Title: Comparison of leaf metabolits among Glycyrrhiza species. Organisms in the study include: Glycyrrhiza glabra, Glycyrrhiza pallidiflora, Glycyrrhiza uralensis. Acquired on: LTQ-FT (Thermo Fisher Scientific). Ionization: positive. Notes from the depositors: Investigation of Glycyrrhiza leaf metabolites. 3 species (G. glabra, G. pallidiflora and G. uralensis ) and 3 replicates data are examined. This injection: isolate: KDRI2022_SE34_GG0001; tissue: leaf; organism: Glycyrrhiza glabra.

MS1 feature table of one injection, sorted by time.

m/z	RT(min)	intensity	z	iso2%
1072.425	37.26	8.7e4	1	-
1077.383	37.26	5.1e4	1	-
663.229	37.26	5.0e4	-	-
891.385	37.26	4.4e4	-	-
886.430	37.26	4.2e4	-	-
893.346	37.26	3.7e4	-	-
379.039	37.26	3.0e4	-	-
549.161	37.29	9.8e4	-	-
547.145	37.29	7.8e4	-	-
753.261	37.29	7.3e4	1	-
419.140	37.29	6.0e4	-	-
827.427	37.29	5.0e4	1	-
827.398	37.29	5.0e4	1	-
702.273	37.29	3.9e4	-	-
702.294	37.29	2.8e4	-	-
419.122	37.33	1.4e5	1	-
419.129	37.33	9.1e4	-	-
483.221	37.33	8.7e4	-	-
259.097	37.33	6.3e4	-	-
837.215	37.33	4.8e4	-	-
421.150	37.33	3.2e4	-	-
973.502	37.36	8.6e4	1	-
837.245	37.36	3.7e4	-	-
649.250	37.38	7.9e4	1	-
487.197	37.38	5.1e4	-	-
549.124	37.38	4.5e4	-	-
810.373	37.38	2.8e4	1	-
616.309	37.42	1.2e5	2	-
1232.115	37.42	9.4e4	-	-
1231.574	37.42	5.9e4	-	-
1231.510	37.42	5.3e4	1	-
1127.563	37.42	3.7e4	-	-
923.502	37.42	3.2e4	-	-
377.042	37.47	5.0e4	1	59
1105.499	37.47	4.5e4	-	-
1105.549	37.47	3.9e4	-	-
1101.697	37.47	3.0e4	-	-
562.302	37.52	1.3e5	1	-
580.240	37.52	1.3e5	1	-
775.337	37.52	1.2e5	-	-
592.312	37.52	1.1e5	1	-
527.264	37.52	9.8e4	-	-
394.197	37.52	7.4e4	1	-
309.998	37.52	5.3e4	-	-
394.204	37.52	4.9e4	-	-
929.491	37.52	4.1e4	-	-
929.456	37.52	4.1e4	-	-
609.271	37.52	3.3e4	-	-
839.262	37.52	3.3e4	-	-
770.341	37.52	2.9e4	1	-
770.367	37.52	2.7e4	-	-
399.152	37.54	7.0e4	-	-
943.431	37.54	3.6e4	1	-
395.222	37.54	2.6e4	-	-
597.268	37.54	2.6e4	-	-
380.032	37.57	6.2e4	-	-
584.276	37.57	3.6e4	1	-
1191.582	37.57	3.1e4	-	-
1058.410	37.57	3.0e4	-	-
813.465	37.59	7.5e4	1	-
1094.534	37.59	4.7e4	-	-
595.370	37.59	3.9e4	1	-
373.184	37.59	3.7e4	-	-
564.244	37.59	2.7e4	-	-
797.434	37.59	2.7e4	1	-
813.420	37.59	2.5e4	1	-
235.181	37.61	1.1e5	1	-
841.423	37.61	4.4e4	-	-
578.297	37.61	3.1e4	-	-
614.311	37.61	3.0e4	-	-
1240.591	37.61	2.8e4	1	-
617.351	37.61	2.7e4	-	-
742.387	37.64	9.7e4	1	-
380.032	37.64	7.6e4	-	-
525.101	37.64	7.4e4	1	-
747.342	37.64	7.2e4	1	-
1144.409	37.64	5.2e4	-	-
1127.383	37.64	3.0e4	-	-
901.275	37.64	2.7e4	-	-
251.555	37.64	2.7e4	-	-
659.310	37.66	1.4e5	2	-
287.055	37.66	1.1e5	-	-
1318.113	37.66	5.9e4	-	-
287.049	37.66	3.2e4	-	-
1009.501	37.66	3.0e4	-	-
1339.594	37.66	2.9e4	1	-
327.159	37.70	1.4e5	1	-
503.192	37.70	3.8e4	-	-
327.152	37.70	3.0e4	-	-
692.354	37.70	2.9e4	-	-
697.309	37.70	2.5e4	-	-
692.386	37.73	1.1e5	1	-
639.338	37.73	8.1e4	1	-
564.338	37.73	6.6e4	-	-
927.496	37.73	6.4e4	1	-
332.185	37.73	4.6e4	-	-
563.176	37.73	4.6e4	-	-
547.312	37.73	4.0e4	-	-
507.150	37.76	1.2e5	1	-
569.294	37.76	1.1e5	1	-
729.368	37.76	1.1e5	1	-
261.112	37.76	1.0e5	-	-
573.175	37.76	4.9e4	-	-
261.107	37.76	3.4e4	-	-
729.333	37.76	2.8e4	1	-
297.146	37.78	1.3e5	1	-
447.129	37.78	2.6e4	-	-
646.338	37.80	7.2e4	-	-
332.186	37.80	6.3e4	-	-
345.170	37.80	5.0e4	-	-
629.311	37.80	4.2e4	-	-
315.163	37.82	9.8e4	-	-
735.251	37.82	5.9e4	1	-
536.177	37.82	5.0e4	-	-
724.412	37.82	4.9e4	-	-
517.332	37.82	3.6e4	-	-
519.149	37.82	3.1e4	-	-
1215.617	37.82	3.1e4	-	-
325.162	37.85	5.8e4	-	-
836.314	37.85	5.4e4	-	-
943.492	37.85	4.7e4	1	-
575.286	37.85	4.2e4	-	-
592.312	37.85	3.5e4	-	-
504.263	37.85	3.3e4	-	-
469.243	37.85	2.8e4	-	-
285.170	37.85	2.8e4	-	-
761.394	37.85	2.7e4	-	-
287.055	37.87	5.5e4	-	-
742.293	37.87	5.0e4	-	-
235.181	37.89	1.4e5	-	-
648.302	37.89	1.1e5	1	-
297.151	37.89	1.1e5	-	-
613.265	37.89	9.6e4	1	-
252.563	37.89	9.1e4	-	-
252.570	37.89	6.7e4	2	-
1113.410	37.89	4.4e4	1	-
653.258	37.89	4.0e4	-	-
252.560	37.89	3.7e4	2	-
661.287	37.89	3.7e4	-	-
1031.175	37.89	3.4e4	-	-
252.561	37.89	3.2e4	2	-
252.571	37.89	3.2e4	-	-
1026.218	37.89	3.1e4	1	-
1009.196	37.89	3.1e4	-	-
287.055	37.92	8.8e4	-	-
957.508	37.92	2.7e4	-	-
235.181	37.94	1.4e5	-	-
678.313	37.94	1.2e5	1	-
625.135	37.94	3.7e4	-	-
584.108	37.94	3.1e4	-	-
678.282	37.94	2.8e4	-	-
643.276	37.97	7.9e4	1	-
1085.555	37.97	5.9e4	1	-
783.454	37.97	3.3e4	-	-
683.269	37.97	3.2e4	-	-
549.124	37.97	3.0e4	-	-
810.918	37.99	9.7e4	1	-
700.291	37.99	3.9e4	1	-
469.354	37.99	2.6e4	-	-
1287.601	38.02	8.1e4	1	-
1075.569	38.02	4.4e4	1	-
827.444	38.02	3.3e4	-	-
821.234	38.06	1.4e5	1	23
573.197	38.06	9.9e4	-	-
843.216	38.06	7.6e4	-	-
843.186	38.06	7.0e4	-	-
420.223	38.13	9.1e4	-	-
298.128	38.13	8.8e4	-	-
987.417	38.13	5.0e4	1	-
987.456	38.13	4.8e4	-	-
688.291	38.13	4.6e4	-	-
515.116	38.13	3.4e4	-	-
705.273	38.16	7.0e4	-	-
510.161	38.16	5.1e4	-	-
1062.543	38.16	4.0e4	1	-
351.148	38.16	3.8e4	2	-
649.250	38.16	3.3e4	-	-
351.151	38.18	1.0e5	2	-
234.098	38.18	8.3e4	-	-
351.158	38.18	7.8e4	2	-
705.305	38.18	6.8e4	-	-
1194.434	38.18	6.8e4	1	-
351.138	38.18	6.6e4	-	-
281.102	38.18	6.3e4	-	-
889.377	38.18	5.7e4	1	-
573.263	38.18	5.4e4	-	-
234.106	38.18	5.1e4	-	-
298.122	38.18	4.9e4	-	-
982.338	38.18	4.5e4	1	-
609.256	38.18	4.5e4	-	-
309.998	38.18	4.4e4	-	-
351.142	38.18	4.2e4	-	-
863.225	38.18	4.0e4	1	-
879.221	38.18	4.0e4	1	-
724.289	38.18	3.9e4	-	-
599.144	38.18	3.7e4	-	-
234.099	38.18	3.2e4	-	-
1105.501	38.18	2.8e4	-	-
493.134	38.18	2.6e4	-	-
234.095	38.18	2.6e4	-	-
